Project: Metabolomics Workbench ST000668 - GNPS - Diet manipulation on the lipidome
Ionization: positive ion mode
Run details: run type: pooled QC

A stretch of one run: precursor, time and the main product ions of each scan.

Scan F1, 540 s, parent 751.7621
88.1134 12
102.1291 17
149.0232 100
167.0334 14
191.0701 10
209.0766 7
219.1753 5
279.1576 12
391.2833 33
475.2898 8
492.3973 8
529.4600 40
710.3658 10
751.7592 24

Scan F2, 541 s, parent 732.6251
184.0728 3
301.2171 3
323.1974 1
341.2090 7
367.3363 3
369.3508 51
646.6442 2
669.5582 5
704.5690 17
709.5507 100
709.6216 8
709.6980 12
709.7331 2
732.6251 17

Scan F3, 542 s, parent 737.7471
59.0628 31
88.1129 26
341.2072 5
369.3501 39
632.6312 16
650.6381 8
669.5565 7
704.5688 18
709.5485 100
709.6211 5
709.6987 10
732.5558 9
732.6223 29
737.7446 87

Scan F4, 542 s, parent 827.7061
184.0724 14
369.3520 2
571.4684 2
599.4964 3
632.6318 4
650.6348 2
704.5673 2
709.5507 19
732.6268 5
737.6160 100
737.7483 31
745.6172 53
809.6893 2
827.7008 69

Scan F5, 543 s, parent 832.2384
184.0730 2
239.0941 4
299.0617 6
355.0696 21
359.0283 2
415.0359 2
429.0891 3
503.1077 3
709.5500 2
737.6173 12
737.7471 4
745.6207 5
827.7009 16
832.2392 100

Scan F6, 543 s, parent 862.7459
261.2203 5
299.0612 6
355.0693 16
545.4532 5
549.4859 16
571.4695 8
573.4865 6
599.5020 8
737.6169 3
809.6970 5
827.7087 77
832.2391 100
832.5795 3
862.7458 38

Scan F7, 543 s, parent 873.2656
261.2198 6
545.4534 9
549.4854 26
571.4714 13
573.4830 11
599.5002 12
786.5985 10
809.7018 9
827.7074 100
832.2347 55
856.7151 4
862.5928 4
862.7406 50
873.2639 29

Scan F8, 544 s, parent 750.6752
88.1124 11
264.2676 11
266.2840 3
278.2816 35
296.2932 4
369.3504 20
478.3865 6
628.6353 9
646.6472 100
664.4452 3
664.6556 24
669.5560 18
709.3784 5
750.6685 27

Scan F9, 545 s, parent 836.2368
184.0725 31
278.2836 3
357.0627 3
369.3515 3
646.6467 17
664.6537 4
669.5741 4
709.3677 2
750.5581 2
750.6311 3
750.6689 7
758.5649 100
784.5778 81
836.2304 17

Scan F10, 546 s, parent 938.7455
573.4860 4
575.4992 26
599.4998 13
601.5153 16
613.4810 4
621.4852 7
623.4969 6
647.5046 4
893.7193 9
901.7238 34
903.7403 62
910.7163 17
935.7242 54
936.7380 100

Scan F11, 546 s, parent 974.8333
575.4995 15
599.5049 8
601.5153 17
621.4893 7
623.4998 7
647.4988 5
893.7183 5
901.7234 16
903.7366 72
910.7260 9
935.7255 27
936.7413 53
938.7662 100
974.8246 39

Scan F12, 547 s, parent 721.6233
59.0627 17
333.2015 7
367.3363 3
369.3500 55
370.3552 6
634.6445 4
647.4533 9
652.6544 4
690.6137 4
696.5840 20
701.5436 100
708.6219 41
708.6953 3
721.6208 47

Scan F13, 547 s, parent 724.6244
59.0622 7
333.2031 4
369.3513 50
370.3519 5
397.3819 6
634.6424 3
645.5601 4
647.4584 9
696.5875 19
701.5429 80
708.6209 38
721.4858 4
721.6185 58
724.6238 100

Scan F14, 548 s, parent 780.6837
102.1286 5
184.0738 7
369.3520 5
647.4595 2
696.5835 2
701.5453 12
708.6293 6
721.4727 2
721.6178 9
724.6226 28
762.5978 36
766.5746 5
766.6652 100
780.6825 21

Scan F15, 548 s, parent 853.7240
184.0725 28
489.3896 2
597.4844 4
599.4954 1
701.5419 1
721.6215 2
724.6224 4
762.6024 5
766.6649 13
780.5449 4
780.6784 4
782.5651 22
786.5991 100
853.7184 60

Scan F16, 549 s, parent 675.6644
161.1319 1
303.2311 2
360.3511 21
367.3354 4
369.3512 36
640.6270 100
645.5541 2
658.6328 1
671.5735 22
675.6597 13

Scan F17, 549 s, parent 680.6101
360.3510 21
367.3340 5
369.3501 29
640.6268 100
645.5572 8
663.4491 3
671.5714 12
675.6580 10
680.6185 60

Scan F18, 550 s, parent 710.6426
360.3499 4
367.3324 10
369.3507 100
411.3444 4
521.4531 5
640.6268 43
645.5553 5
647.5704 6
671.5745 6
680.6179 55
685.5499 49
685.6137 6
692.6334 15
710.6373 79

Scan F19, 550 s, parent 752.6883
88.1128 61
367.3318 2
369.3496 69
521.4466 2
640.6230 6
680.6159 10
685.5525 8
692.6347 5
695.5717 10
710.6365 17
730.6081 13
747.6335 66
747.7223 3
752.6875 100

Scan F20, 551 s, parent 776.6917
88.1126 18
184.0729 30
369.3511 12
601.5162 2
680.6172 4
685.5432 2
695.5818 3
710.6315 8
730.6060 3
747.6335 20
752.5596 2
752.6853 37
760.5803 100
776.6880 36

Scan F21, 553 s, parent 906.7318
184.0724 6
261.2197 6
573.4842 18
575.5011 6
577.5172 20
599.5014 26
711.5625 8
734.6409 11
735.5639 9
735.6414 13
837.7252 9
855.7374 100
890.7731 43
906.7344 69

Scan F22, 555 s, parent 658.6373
147.1176 4
161.1319 5
175.1476 2
215.1795 2
217.1919 2
219.2121 2
243.2108 2
257.2253 2
259.2413 2
287.2744 2
360.3505 23
369.3504 94
371.3566 15
640.6259 100

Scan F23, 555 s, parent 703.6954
184.0725 2
301.2131 2
319.2233 6
320.2276 3
367.3359 1
369.3496 19
640.6270 2
646.6506 1
647.5676 1
664.6389 1
671.5734 3
687.5665 66
688.5698 100
703.6940 54

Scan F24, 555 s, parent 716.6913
59.0624 26
184.0727 5
319.2245 4
320.2246 3
369.3512 15
640.6263 5
664.6089 2
671.5675 4
687.5651 61
688.5679 100
688.9373 2
703.5504 39
703.6940 76
716.6868 24

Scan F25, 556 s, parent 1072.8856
367.3348 37
369.3502 65
391.2824 25
575.5012 26
587.4634 9
589.4784 26
613.4797 39
615.4933 9
647.5737 20
682.6125 17
869.7201 100
886.7451 42
927.7712 50
1072.8883 28

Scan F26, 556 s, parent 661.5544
123.1203 8
133.1009 3
147.1156 7
149.1360 4
161.1292 4
177.1264 7
215.1766 4
219.1855 5
271.2583 4
293.2087 40
368.1844 5
369.3512 100
369.3736 5
643.6389 7

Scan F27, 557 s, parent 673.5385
147.1172 3
161.1315 4
175.1490 3
243.2112 2
287.2727 2
303.2332 7
304.2347 5
358.3387 2
367.3329 4
368.3380 4
369.3509 72
370.3541 100
371.3570 17
638.6137 16

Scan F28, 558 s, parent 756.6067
147.1165 2
161.1322 3
215.1790 2
243.2097 3
257.2271 2
259.2425 2
287.2736 2
355.2524 2
367.3362 12
369.3517 100
647.5718 13
682.6228 12
696.5841 5
756.6044 17

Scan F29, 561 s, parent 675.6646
360.3512 47
638.5773 2
640.6249 100
641.9101 2
642.2783 4
658.6373 4
675.6634 18

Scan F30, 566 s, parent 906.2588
184.0725 5
239.0945 3
299.0610 4
355.0693 10
359.0281 4
429.0877 17
465.3924 2
489.3909 2
503.1051 2
575.5017 3
680.6187 2
687.5660 5
762.6562 23
906.2568 100

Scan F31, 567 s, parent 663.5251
135.1166 2
147.1167 3
161.1320 3
175.1476 2
179.1424 2
215.1791 1
233.2253 2
243.2101 2
257.2253 2
259.2404 2
277.2157 18
287.2723 2
295.2263 31
369.3499 100

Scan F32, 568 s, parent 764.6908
102.1289 26
750.6721 61
764.6871 100

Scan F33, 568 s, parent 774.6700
88.1128 2
184.0723 2
750.6697 17
764.5663 1
764.6865 100
774.6697 10

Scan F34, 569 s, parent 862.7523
184.0722 3
200.2361 4
277.2139 2
549.4813 2
551.4999 6
563.4669 2
575.5012 2
589.4800 15
750.6707 18
764.5819 3
764.6867 100
774.6646 26
845.7165 15
862.7424 20

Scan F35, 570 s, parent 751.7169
88.1136 32
89.1163 4
369.3506 2
439.3764 3
467.4053 2
495.4388 1
523.4708 1
551.4980 1
685.5487 6
708.6222 7
712.6406 7
721.6206 100
749.2697 1

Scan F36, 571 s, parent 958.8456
88.1129 5
285.2210 6
577.5174 17
603.5318 37
615.4965 9
623.5037 12
751.6757 6
871.7343 22
888.7614 11
893.7183 60
905.7544 73
923.7597 6
940.7903 71
958.8334 100

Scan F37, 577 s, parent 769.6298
184.0731 28
329.2148 1
383.3286 13
391.2829 1
413.2656 9
436.3402 2
515.4111 3
756.1362 1
758.5676 100
769.6299 66

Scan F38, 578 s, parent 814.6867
184.0730 32
185.0765 2
493.4224 2
517.4184 2
519.4406 2
547.4725 2
575.5040 2
599.5014 2
758.5654 26
769.6284 30
784.5845 27
786.5990 100
797.6609 2
814.6882 66

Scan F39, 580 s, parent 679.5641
88.1101 3
199.0760 2
241.0758 5
297.1479 9
449.3629 12
478.3847 100
623.5087 26

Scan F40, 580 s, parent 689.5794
147.1158 3
161.1313 3
279.2302 4
297.2413 14
367.3401 3
369.3511 100
370.3490 4
371.3593 6
383.3285 6
478.3866 26
623.5023 4
665.5815 16
682.6116 20
689.5768 12

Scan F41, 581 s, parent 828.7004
184.0719 41
369.3482 21
370.3521 2
478.3896 5
533.4508 3
665.5856 5
682.6071 7
689.5739 7
710.6206 3
710.6470 6
723.4913 3
760.5782 100
782.5648 92
828.7001 36

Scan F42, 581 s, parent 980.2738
184.0721 5
299.0618 7
355.0672 7
369.3506 5
429.0862 12
503.1053 9
689.5679 3
710.6374 5
760.5814 45
782.5637 33
828.7015 25
931.8008 34
963.7220 30
980.2748 100

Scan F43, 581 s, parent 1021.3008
59.0627 4
299.0604 8
355.0684 8
429.0868 12
503.1053 8
655.4900 4
760.5793 24
782.5654 20
828.6993 14
931.7988 17
963.7238 32
980.2749 100
980.7512 7
1021.3000 32

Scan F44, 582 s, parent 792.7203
491.4096 13
493.4243 20
495.4402 15
517.4235 13
519.4397 11
545.4545 11
547.4698 8
573.4888 12
575.5005 20
577.5185 5
601.5176 6
764.6755 18
773.6611 4
790.6898 100

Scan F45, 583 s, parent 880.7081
184.0722 4
593.4544 1
790.6942 3
792.7028 3
795.6448 10
821.6594 63
831.7087 10
871.6772 100
880.7137 28

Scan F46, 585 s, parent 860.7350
519.4378 16
521.4540 15
543.4414 7
545.4528 7
549.4842 14
551.4998 7
571.4705 6
573.4841 9
575.5016 6
599.5009 10
799.6792 10
816.7030 100
857.7224 47
860.7318 42

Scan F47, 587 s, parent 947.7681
573.4870 4
595.4720 4
597.4847 8
601.5176 2
619.5262 2
645.4806 2
848.6728 4
875.7065 5
885.7755 2
886.7419 6
892.7332 59
912.8041 3
920.7549 40
933.7675 100

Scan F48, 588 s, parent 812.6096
184.0726 35
439.3777 1
467.4054 16
495.4371 9
505.4216 2
521.4510 2
523.4711 7
551.5053 7
577.5142 2
740.6688 32
743.6175 4
778.6860 13
786.5969 100
812.6132 23

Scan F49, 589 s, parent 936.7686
261.2191 2
569.4555 2
571.4695 53
573.4849 49
575.4980 2
595.4709 2
597.4841 42
599.5007 10
625.5154 6
833.6927 3
851.7061 26
868.7350 100
919.7368 2
936.7653 30

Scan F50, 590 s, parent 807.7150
59.0624 8
369.3503 4
507.4367 6
522.5261 4
545.4565 4
547.4665 7
559.4675 4
575.5039 4
771.6434 100
781.5536 4
781.6953 6
804.7036 42
804.7770 5
807.7162 23

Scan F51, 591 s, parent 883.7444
595.4684 1
847.6749 15
873.6905 100
883.7416 11

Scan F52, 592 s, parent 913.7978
88.1128 3
599.4980 6
601.5168 85
602.5185 26
603.5298 31
604.5361 7
613.4760 4
615.4951 3
625.5154 4
847.6713 13
873.6902 100
883.7376 25
895.7345 15
896.7299 9

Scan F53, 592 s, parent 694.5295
147.1169 7
161.1325 5
165.0913 16
167.1072 6
177.0934 4
277.2201 11
295.2257 21
369.3491 100
429.3698 36
579.5327 37
663.4370 5
663.5488 5
663.5705 28
694.5273 6

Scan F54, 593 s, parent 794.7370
493.4243 39
495.4380 98
496.4427 21
497.4471 21
519.4392 78
520.4420 18
521.4522 57
547.4702 76
548.4732 18
549.4809 42
575.5015 69
576.5052 16
577.5105 29
792.7047 100

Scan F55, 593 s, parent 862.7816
88.1132 15
533.4521 5
535.4691 6
549.4843 6
551.4972 4
571.4666 4
573.4856 5
575.5018 13
577.5140 7
603.5298 3
794.7089 11
797.6572 100
830.7172 47
862.7727 58

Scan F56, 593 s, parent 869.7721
548.4749 19
571.4705 29
572.4745 59
573.4865 44
574.4903 89
575.5019 34
576.5046 38
596.4734 39
597.4865 20
598.4893 46
797.6606 63
830.7170 30
852.7125 100
862.7725 59

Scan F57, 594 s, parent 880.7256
548.4726 4
571.4695 8
572.4728 15
573.4847 11
574.4883 22
575.5009 5
576.5018 10
595.4692 4
596.4727 11
597.4828 5
598.4858 12
852.7078 18
869.7375 100
880.7251 33

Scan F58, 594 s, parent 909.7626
59.0628 3
261.2207 3
263.2372 3
337.2723 4
523.4459 1
573.4860 2
595.4667 8
597.4850 100
599.5010 77
601.5169 2
859.7112 4
877.7232 27
894.7497 43
909.7589 27

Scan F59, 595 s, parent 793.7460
493.4227 24
494.4262 42
495.4387 57
496.4430 100
519.4395 50
520.4432 100
521.4540 20
522.4570 37
547.4688 29
548.4735 76
550.4886 21
575.5017 29
576.5048 88
578.5189 19

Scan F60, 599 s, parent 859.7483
59.0631 8
263.2367 3
545.4536 11
547.4705 88
549.4860 12
571.4711 6
573.4858 32
575.4996 3
599.5009 56
601.5153 6
758.5678 3
827.7064 11
844.7341 10
859.7461 100

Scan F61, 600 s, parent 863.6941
197.0800 6
535.4691 3
552.5038 2
559.4678 5
561.4869 5
597.4860 3
599.5012 5
601.5142 2
780.7018 2
838.7926 3
839.7073 4
849.6899 100
856.7314 49
863.6871 57

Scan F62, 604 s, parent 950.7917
88.1137 1
599.5004 7
601.5151 2
603.5343 10
621.4866 1
879.7438 2
897.7559 2
911.7726 15
914.7895 18
914.8469 1
925.7231 100
925.7950 34
928.7318 12
928.8269 20

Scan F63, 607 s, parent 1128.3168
239.0937 3
299.0606 4
355.0681 10
429.0869 11
503.1033 3
623.4998 3
625.5154 9
649.5141 8
901.7206 7
940.8185 4
953.7545 3
966.8414 23
970.7800 73
1128.3097 100

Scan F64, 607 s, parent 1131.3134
239.0935 4
299.0605 5
355.0676 10
356.0693 2
429.0868 13
430.0876 2
431.0833 3
503.1040 4
901.7199 3
966.8395 8
970.7765 25
1111.2777 2
1128.3083 100
1131.3088 80

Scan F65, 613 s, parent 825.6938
184.0726 20
211.2086 2
481.4238 3
495.4400 9
509.4534 42
523.4698 25
537.4839 34
551.5027 5
565.5139 6
597.4993 2
782.5646 44
782.7181 61
823.0604 1
825.6903 100

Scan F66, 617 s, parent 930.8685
88.1137 5
102.1288 11
337.2748 2
339.2888 3
575.5009 34
577.5165 16
599.4999 4
601.5179 34
603.5323 9
623.5007 16
625.5160 21
649.5162 16
905.7568 15
922.7819 100

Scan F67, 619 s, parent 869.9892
536.4741 5
537.4836 10
538.4892 9
539.4928 7
549.4840 4
561.4840 5
562.4886 9
563.4940 14
565.5095 4
576.5048 7
577.5090 10
834.7498 14
836.6115 6
836.7560 100

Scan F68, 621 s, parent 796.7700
239.2363 1
495.4392 5
523.4701 100
551.5019 50
579.5323 3

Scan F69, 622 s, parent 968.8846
88.1133 47
561.4851 26
563.5014 34
565.5178 3
573.4858 5
575.5016 16
577.5187 4
587.5012 17
589.5192 6
601.5168 22
603.5330 8
843.7428 6
860.7665 100
965.7587 2

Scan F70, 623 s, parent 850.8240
523.4711 4
549.4863 23
550.4902 49
551.4945 62
552.5056 28
553.5092 28
575.5028 20
576.5055 73
577.5087 100
578.5211 25
579.5243 29
604.5372 10
605.5408 14
833.7480 5

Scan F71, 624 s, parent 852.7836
549.4843 7
550.4886 21
551.4930 29
552.4998 24
553.5046 23
554.5109 6
575.5009 9
576.5043 34
577.5082 51
578.5141 28
579.5186 26
605.5386 7
850.7711 21
852.7786 100

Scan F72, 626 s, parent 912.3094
239.2343 2
263.2343 4
265.2496 4
313.2714 3
575.4984 96
577.5135 88
601.5135 100
603.5273 12
607.8502 4
608.8557 5
609.8644 4
610.8674 3
857.7503 4
912.3099 27

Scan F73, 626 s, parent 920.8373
575.4994 50
577.5158 43
601.5149 54
607.8496 17
608.8545 21
609.8613 18
610.8694 11
613.8875 25
614.8931 71
615.8953 100
616.8981 32
912.3100 65
912.7952 15
920.8500 51

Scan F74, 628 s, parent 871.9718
215.1752 2
287.2703 1
313.2726 1
367.3372 2
369.3501 100
575.5034 3
577.5152 5
601.5171 9
671.5778 2
688.5061 1
688.5980 22
784.5748 2
839.7489 1
857.7538 32

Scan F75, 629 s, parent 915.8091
59.0631 5
605.8397 2
606.8452 2
607.8521 2
608.8596 2
609.8630 3
610.8695 15
611.8775 69
612.8841 56
613.8890 19
614.8948 2
879.7380 100
910.2988 11
915.8094 57

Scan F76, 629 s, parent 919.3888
88.1132 1
610.8691 1
611.8773 6
612.8849 9
613.8901 60
614.8934 100
615.8981 6
879.7354 3
915.8066 3
916.3367 9

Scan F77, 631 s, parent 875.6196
263.2360 5
313.2725 3
575.4984 68
576.5015 86
577.5134 69
578.5163 73
601.5136 69
602.5172 100
603.5322 8
604.5322 17
836.7626 3
840.7461 5
858.7570 33
872.9789 6

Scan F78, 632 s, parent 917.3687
611.8765 7
612.8818 100
613.8896 59
614.8923 4
905.7521 21
914.4035 1

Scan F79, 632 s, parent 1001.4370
102.1283 4
611.8776 9
612.8826 100
613.8892 57
614.8896 5
917.3423 83
917.8203 1
1001.4312 19

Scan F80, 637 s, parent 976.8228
116.1437 6
575.5024 4
589.5154 26
591.5331 19
601.5149 17
603.5312 12
614.6253 4
615.5330 5
870.8656 8
871.7705 3
888.7960 100
894.7552 30
894.8434 26
976.8297 41

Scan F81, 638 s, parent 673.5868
121.1020 5
135.1199 3
147.1157 11
269.2185 12
369.3482 74
673.5809 100

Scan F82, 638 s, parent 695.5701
131.0933 3
147.1176 4
161.1298 2
173.1330 2
175.1466 3
301.2854 2
327.2296 10
327.2480 2
329.3180 3
369.3484 19
397.3093 3
580.5311 11
673.5833 54
695.5718 100

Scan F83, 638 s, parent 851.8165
549.4840 3
550.4893 4
551.5016 36
552.5043 63
577.5170 57
578.5197 100
579.5312 2
580.5338 3
606.5492 2
673.5889 2
695.5707 7
834.7578 2
849.0547 2

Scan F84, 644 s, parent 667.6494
135.1168 3
147.1168 5
149.1323 2
161.1324 5
175.1479 3
233.2262 2
243.2107 3
244.2140 2
257.2264 2
259.2420 2
287.2732 2
369.1760 2
369.3505 90
370.3543 100

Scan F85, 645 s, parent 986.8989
102.1279 13
147.1167 4
161.1316 4
175.1469 2
215.1782 2
243.2096 3
244.2138 2
257.2249 2
259.2414 3
287.2730 2
369.3504 58
370.3539 85
667.6196 7
986.9066 100

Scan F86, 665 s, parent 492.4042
60.0831 4
102.1283 100
301.1399 3
307.1072 1
363.1745 2
413.2638 34
413.3385 2
475.2944 2
492.4020 26

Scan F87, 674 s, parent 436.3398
149.0236 4
149.0955 2
163.1113 3
165.0906 17
177.0894 3
191.1067 2
205.1213 4
219.1395 2
391.2823 2
401.3408 2
411.3588 2
415.3579 10
429.3712 100
436.3412 3

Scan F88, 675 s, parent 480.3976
88.1129 14
89.1170 5
149.0233 6
165.0916 8
167.0344 2
233.1531 2
279.1587 1
303.2350 1
391.2814 5
411.3663 2
415.3550 12
429.3700 100
436.3411 7
480.3976 7

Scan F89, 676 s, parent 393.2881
57.0734 8
58.0749 8
71.0899 4
121.0351 5
123.0370 5
149.0220 100
150.0256 97
151.0279 70
167.0315 16
168.0394 12
169.0380 12
279.1588 6
281.1609 11
393.2923 6

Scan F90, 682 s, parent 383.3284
88.1100 1
121.0259 5
130.1592 100
149.0218 28
383.3276 47

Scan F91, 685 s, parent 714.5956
147.1161 3
149.0220 10
161.1313 2
165.0901 4
167.0324 2
209.0771 2
295.2260 2
369.3499 33
391.2851 14
411.3623 2
428.0041 2
429.3702 100
436.3406 15
714.6016 19
